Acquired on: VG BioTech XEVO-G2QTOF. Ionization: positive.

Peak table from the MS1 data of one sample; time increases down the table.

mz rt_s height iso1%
112.522 618 1.0e2 -
182.966 618 1.4e2 -
284.910 619 1.9e2 -
267.274 619 1.1e2 -
321.222 619 1.0e2 -
176.096 619 1.5e2 -
284.266 619 1.5e2 -
156.988 619 1.4e2 -
190.958 619 1.2e2 -
182.961 620 2.4e2 22
176.092 620 2.1e2 -
279.229 620 1.1e2 -
255.235 620 1.5e2 -
149.020 620 1.1e2 -
102.032 621 1.3e2 -
171.151 621 1.4e2 -
147.932 621 1.2e2 -
160.100 621 1.7e2 -
267.268 621 1.4e2 -
91.503 621 2.4e2 -
132.530 621 1.5e2 -
184.134 622 1.7e2 -
147.075 622 1.3e2 -
281.247 622 1.2e2 -
224.168 623 2.3e2 -
147.078 623 1.7e2 -
284.914 623 1.5e2 -
163.036 623 2.7e2 -
195.998 624 1.7e2 -
143.127 624 1.3e2 -
158.963 624 1.5e2 -
156.992 624 2.0e2 -
255.231 624 2.0e2 -
279.232 624 1.4e2 -
128.107 624 2.4e2 -
151.034 624 1.2e2 -
185.988 624 1.2e2 -
113.101 625 1.5e2 -
381.081 625 1.1e2 -
158.958 625 1.2e2 -
110.020 626 2.5e2 -
112.521 626 1.9e2 -
85.075 626 1.8e2 -
94.045 626 1.6e2 -
91.503 626 2.9e2 -
140.990 626 1.5e2 -
156.988 626 1.5e2 -
281.250 626 1.3e2 -
101.072 626 1.2e2 -
449.103 626 1.1e2 -
190.959 626 2.1e2 -
178.986 626 1.1e2 -
255.232 627 1.4e2 -
109.521 627 1.1e2 -
186.989 627 2.0e2 -
141.984 628 2.1e2 -
147.078 628 1.7e2 -
255.215 628 3.2e2 -
267.269 628 2.2e2 -
173.127 628 1.6e2 -
158.962 628 1.5e2 -
195.995 628 1.4e2 -
173.131 628 3.3e2 -
182.959 628 1.4e2 -
267.262 629 1.1e2 -
140.995 629 2.3e2 -
163.042 629 1.6e2 -
147.931 629 1.4e2 -
149.932 629 1.0e2 -
132.529 629 1.7e2 -
173.136 629 2.2e2 -
91.504 629 2.7e2 -
102.034 629 1.5e2 -
156.984 629 1.4e2 -
190.960 629 1.3e2 -
313.264 630 1.5e2 -
279.231 630 1.4e2 -
148.062 630 2.6e2 -
85.076 630 2.1e2 -
284.909 630 1.9e2 -
140.999 630 1.6e2 -
109.523 630 1.3e2 -
101.069 630 1.1e2 -
354.934 630 1.1e2 -
141.986 630 1.5e2 -
156.989 630 1.0e2 -
195.991 631 1.4e2 -
171.151 631 1.0e2 -
148.058 631 2.4e2 -
158.988 632 1.1e2 -
110.021 632 2.9e2 -
91.500 632 1.8e2 -
301.212 632 1.5e2 -
195.995 632 1.2e2 -
188.955 632 1.1e2 -
148.063 633 1.4e2 -
178.992 633 1.3e2 -
160.100 633 1.0e2 -
163.039 634 2.2e2 -
141.983 634 1.4e2 -
158.963 634 1.1e2 -
109.100 634 1.0e2 -
112.518 634 3.1e2 -
109.522 634 1.8e2 -
224.991 634 1.3e2 -
174.960 634 1.0e2 -
281.252 634 1.4e2 -
149.930 634 1.3e2 -
297.244 635 1.1e2 -
255.236 635 1.8e2 -
185.986 635 1.5e2 -
188.963 635 1.3e2 -
286.911 635 1.2e2 -
281.245 635 1.1e2 -
156.990 635 1.9e2 -
114.018 635 1.9e2 -
148.057 635 1.5e2 -
147.929 635 1.4e2 -
224.166 636 1.6e2 -
267.273 636 1.8e2 -
355.103 636 1.3e2 -
176.094 636 1.3e2 -
153.129 636 1.3e2 -
224.162 636 3.0e2 -
128.104 636 2.2e2 -
160.098 637 1.6e2 -
110.016 637 1.2e2 -
92.505 637 1.0e2 -
128.108 637 1.9e2 -
286.910 637 1.7e2 -
182.957 638 1.4e2 -
200.132 638 1.6e2 -
195.995 638 1.2e2 -
465.170 638 1.0e2 -
223.991 638 2.7e2 -
188.955 638 1.4e2 -
182.962 639 1.6e2 -
313.273 639 1.1e2 -
91.506 639 1.5e2 -
160.981 639 1.2e2 -
102.127 639 1.1e2 -
131.535 640 2.3e2 -
142.990 640 1.4e2 -
284.907 640 2.1e2 -
140.996 640 2.0e2 -
281.249 640 1.8e2 -
101.072 640 1.1e2 -
223.986 640 3.3e2 -
267.268 640 2.9e2 -
182.967 640 1.6e2 -
171.144 640 1.4e2 -
180.007 640 1.4e2 -
113.015 640 3.1e2 -
255.226 640 1.6e2 -
158.959 640 1.4e2 -
91.502 641 2.8e2 -
132.531 641 1.6e2 -
195.993 641 1.7e2 -
85.077 641 1.3e2 -
337.285 641 1.3e2 -
254.153 641 1.0e2 -
149.928 642 1.9e2 -
190.960 642 1.9e2 -
99.512 642 1.6e2 -
148.061 642 1.3e2 -
91.008 642 1.0e2 -
141.982 642 1.9e2 -
156.990 642 1.8e2 -
131.531 642 1.7e2 -
431.253 644 2.5e2 -
110.020 644 2.5e2 -
91.505 644 2.3e2 -
188.959 644 2.0e2 -
281.250 644 1.4e2 -
267.265 644 2.2e2 -
171.149 644 1.9e2 -
148.057 644 1.4e2 -
160.985 644 1.4e2 -
263.234 644 1.3e2 -
104.106 644 1.0e2 -
140.996 645 2.5e2 -
354.404 645 1.6e2 -
449.265 645 3.1e2 -
131.535 645 2.9e2 -
431.263 645 2.0e2 -
188.961 645 1.4e2 -
284.909 645 2.2e2 -
141.985 645 2.0e2 -
130.052 645 1.6e2 -
220.540 645 1.1e2 -
449.253 645 1.0e2 -
163.039 646 2.4e2 -
284.266 646 1.5e2 -
190.962 646 1.5e2 -
158.984 646 1.2e2 -
143.959 646 1.0e2 -
128.107 646 2.9e2 -
112.521 647 2.1e2 -
265.250 647 2.0e2 -
284.915 647 1.4e2 -
143.126 647 1.3e2 -
131.531 647 1.0e2 -
184.989 648 2.2e2 -
431.252 649 3.0e2 -
130.157 649 1.4e2 -
190.959 649 1.8e2 -
256.236 649 1.6e2 -
488.224 649 1.2e2 -
279.235 650 1.6e2 -
319.293 651 1.5e2 -
354.405 651 1.2e2 -
281.271 651 1.1e2 -
635.410 651 2.4e2 -
282.278 651 1.3e2 -
487.228 652 3.4e2 -
263.236 652 3.0e2 -
249.253 652 2.3e2 -
223.994 652 1.8e2 -
163.037 652 1.4e2 -
109.521 653 2.4e2 -
213.222 653 2.2e2 -
547.347 653 2.2e2 -
421.338 653 2.0e2 -
297.249 653 1.9e2 -
265.255 653 1.7e2 -
279.227 654 2.8e2 -
111.116 654 1.5e2 -
154.128 654 1.4e2 -
483.408 654 1.4e2 -
269.281 654 1.2e2 -
137.132 654 1.1e2 -
102.090 654 1.1e2 -
265.247 654 1.1e2 -
526.432 654 2.6e2 -
280.267 654 2.4e2 -
373.251 654 1.9e2 -
293.211 654 1.2e2 -
227.200 655 3.2e2 -
518.360 655 2.3e2 32
658.523 655 2.3e2 -
265.252 655 2.1e2 -
723.465 655 1.9e2 -
571.463 655 1.4e2 -
591.377 655 1.3e2 -
443.340 655 1.1e2 -
199.206 655 1.1e2 -
129.057 655 1.1e2 -
547.369 655 2.4e2 -
235.203 655 2.2e2 -
614.498 655 1.8e2 -
679.436 655 1.8e2 -
158.116 655 1.4e2 -
240.164 655 1.4e2 -
89.506 655 1.3e2 -
167.105 656 2.3e2 -
282.252 656 2.3e2 -
237.222 656 2.2e2 -
354.410 656 2.0e2 -
299.259 656 1.9e2 -
679.460 656 1.6e2 -
97.102 656 1.1e2 -
90.506 656 1.1e2 -
617.425 657 2.9e2 -
382.247 657 2.3e2 -
182.960 657 1.7e2 -
95.083 657 1.3e2 -
144.983 657 3.5e2 -
100.075 657 2.5e2 -
299.252 657 2.5e2 -
241.215 657 2.4e2 -
240.156 657 2.1e2 -
279.093 657 1.8e2 -
411.218 657 1.8e2 -
202.182 657 1.8e2 -
615.414 657 1.7e2 -
199.174 657 1.6e2 -
518.356 657 1.4e2 55
136.021 657 1.4e2 -
165.161 657 1.3e2 -
592.380 657 1.3e2 -
333.311 657 1.3e2 -
311.223 657 1.2e2 -
599.409 658 2.5e2 -
438.371 658 2.3e2 -
279.158 658 2.1e2 -
226.177 658 1.9e2 -
465.377 658 1.9e2 -
504.336 658 1.8e2 -
123.115 658 1.7e2 -
104.110 658 1.7e2 -
321.211 658 1.4e2 -
658.499 658 1.1e2 -
191.958 658 1.1e2 -
422.386 658 3.0e2 -
284.129 658 2.0e2 -
549.168 658 1.9e2 -
151.094 658 1.4e2 -
378.336 658 1.4e2 -
158.153 658 1.2e2 -
89.008 658 1.1e2 -
526.433 659 3.5e2 -
223.989 659 2.8e2 -
268.083 659 2.0e2 -
421.349 659 1.9e2 -
466.410 659 1.9e2 -
635.403 659 1.4e2 -
570.452 660 2.9e2 -
170.097 660 2.2e2 -
391.277 660 2.0e2 -
315.202 660 1.8e2 -
702.539 660 1.7e2 -
198.149 660 1.6e2 -
269.250 660 1.4e2 -
293.215 662 1.7e2 -
275.202 662 1.5e2 -
614.487 662 1.4e2 -
297.239 663 3.2e2 -
200.167 663 2.5e2 -
591.382 663 1.4e2 -
235.140 663 1.2e2 -
114.090 663 1.2e2 -
187.126 663 2.1e2 -
284.914 663 1.1e2 -
349.179 664 1.2e2 -
182.987 664 1.2e2 -
102.089 664 1.1e2 -
207.153 665 1.5e2 -
123.081 665 1.2e2 -
391.284 666 2.6e2 -
235.134 666 1.9e2 -
185.136 666 1.6e2 -
611.309 666 1.6e2 -
353.215 666 1.1e2 -
235.182 667 3.2e2 -
142.097 667 2.6e2 -
279.098 667 1.7e2 -
153.129 668 1.6e2 -
503.322 668 1.3e2 -
289.139 670 2.3e2 -
112.085 670 1.4e2 -
226.171 670 1.3e2 -
295.224 671 2.9e2 -
189.962 671 1.4e2 -
314.135 671 1.1e2 -
187.127 672 2.6e2 -
335.201 672 1.8e2 -
635.428 672 1.1e2 -
169.087 672 1.1e2 -
207.158 673 2.9e2 -
354.404 673 1.6e2 -
501.105 673 3.0e2 -
349.175 673 2.0e2 -
129.109 673 1.5e2 -
599.419 673 1.4e2 -
496.421 673 1.2e2 -
170.093 673 1.1e2 -
202.180 674 3.4e2 -
136.023 674 2.1e2 -
270.282 674 1.8e2 -
473.322 674 1.6e2 -
561.372 674 1.3e2 -
60.044 674 1.0e2 -
158.120 675 2.7e2 -
184.985 675 2.4e2 -
297.237 675 1.6e2 -
289.143 675 2.7e2 -
151.094 675 1.7e2 -
369.202 675 1.0e2 -
245.112 677 2.7e2 -
235.179 677 2.6e2 -
566.152 677 1.4e2 -
251.180 677 1.3e2 -
142.094 678 1.9e2 -
354.418 679 1.5e2 -
235.135 679 1.2e2 -
111.090 679 1.1e2 -
245.120 679 2.9e2 -
335.199 679 2.6e2 -
255.159 679 1.1e2 -
187.124 680 1.6e2 -
112.015 680 1.1e2 -
525.227 681 2.2e2 -
70.067 681 1.9e2 -
413.165 681 1.1e2 -
351.190 682 2.4e2 -
279.093 682 2.1e2 -
142.098 682 2.0e2 -
351.197 682 1.8e2 -
399.194 682 1.6e2 -
567.166 682 1.0e2 -
349.176 683 3.0e2 -
254.154 683 2.9e2 -
140.106 683 2.6e2 -
236.148 683 2.2e2 -
251.190 683 2.0e2 -
236.964 683 1.9e2 -
233.086 683 1.5e2 -
235.132 683 1.4e2 -
526.222 683 1.2e2 -
149.026 683 1.1e2 -
